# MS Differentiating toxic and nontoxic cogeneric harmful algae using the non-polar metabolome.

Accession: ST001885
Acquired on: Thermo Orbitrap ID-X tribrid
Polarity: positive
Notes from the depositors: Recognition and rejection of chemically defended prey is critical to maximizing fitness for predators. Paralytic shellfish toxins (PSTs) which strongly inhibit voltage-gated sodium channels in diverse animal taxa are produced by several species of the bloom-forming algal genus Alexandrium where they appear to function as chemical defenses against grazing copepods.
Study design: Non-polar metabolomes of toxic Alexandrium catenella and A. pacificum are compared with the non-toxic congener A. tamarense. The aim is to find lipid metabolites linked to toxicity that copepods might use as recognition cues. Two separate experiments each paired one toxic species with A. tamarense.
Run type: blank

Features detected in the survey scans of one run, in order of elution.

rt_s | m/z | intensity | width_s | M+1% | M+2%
478 | 714.643 | 5.9e4 | 4 | - | -
479 | 634.876 | 7.5e4 | 48 | - | -
479 | 806.724 | 5.6e4 | 8 | 55 | -
479 | 1325.367 | 4.9e4 | 4 | - | -
479 | 535.455 | 4.9e4 | 7 | - | -
479 | 473.431 | 2.2e5 | 96 | - | -
480 | 158.964 | 1.4e5 | 113 | - | -
480 | 556.860 | 1.2e5 | 59 | - | -
480 | 490.869 | 5.5e4 | 40 | - | -
482 | 471.452 | 1.2e5 | 72 | - | -
482 | 218.920 | 7.0e4 | 68 | - | -
482 | 485.468 | 8.2e4 | 24 | - | -
483 | 1586.481 | 2.7e5 | 4 | 140 | -
483 | 1613.492 | 5.8e4 | 3 | 135 | -
484 | 415.273 | 9.9e4 | 4 | - | -
484 | 465.377 | 9.7e4 | 98 | - | -
484 | 1791.545 | 2.6e5 | 4 | 116 | -
485 | 1747.477 | 4.4e5 | 4 | 157 | -
485 | 1790.544 | 1.2e5 | 4 | - | -
485 | 393.291 | 1.0e5 | 4 | - | -
485 | 502.316 | 7.9e4 | 34 | - | -
485 | 1706.442 | 6.9e4 | 3 | 105 | 84
486 | 1761.492 | 1.3e5 | 4 | 173 | -
486 | 1727.421 | 7.7e4 | 3 | 110 | 108
486 | 1741.396 | 7.6e4 | 4 | 156 | -
486 | 838.786 | 5.4e4 | 7 | 50 | -
486 | 773.663 | 5.5e4 | 3 | 59 | -
487 | 768.708 | 1.9e5 | 4 | 39 | -
487 | 852.802 | 5.7e4 | 2 | 53 | -
487 | 1361.877 | 5.0e4 | 3 | 116 | -
489 | 686.600 | 4.7e5 | 5 | - | -
489 | 1097.866 | 3.5e5 | 7 | - | -
489 | 705.931 | 2.2e5 | 4 | - | -
489 | 983.735 | 2.2e5 | 7 | - | -
489 | 695.385 | 1.8e5 | 4 | - | -
489 | 1404.150 | 5.0e5 | 4 | 85 | 43
489 | 773.570 | 4.3e5 | 4 | 47 | -
489 | 794.723 | 3.4e5 | 4 | - | -
489 | 977.532 | 2.9e5 | 4 | - | -
489 | 763.541 | 2.4e5 | 4 | - | -
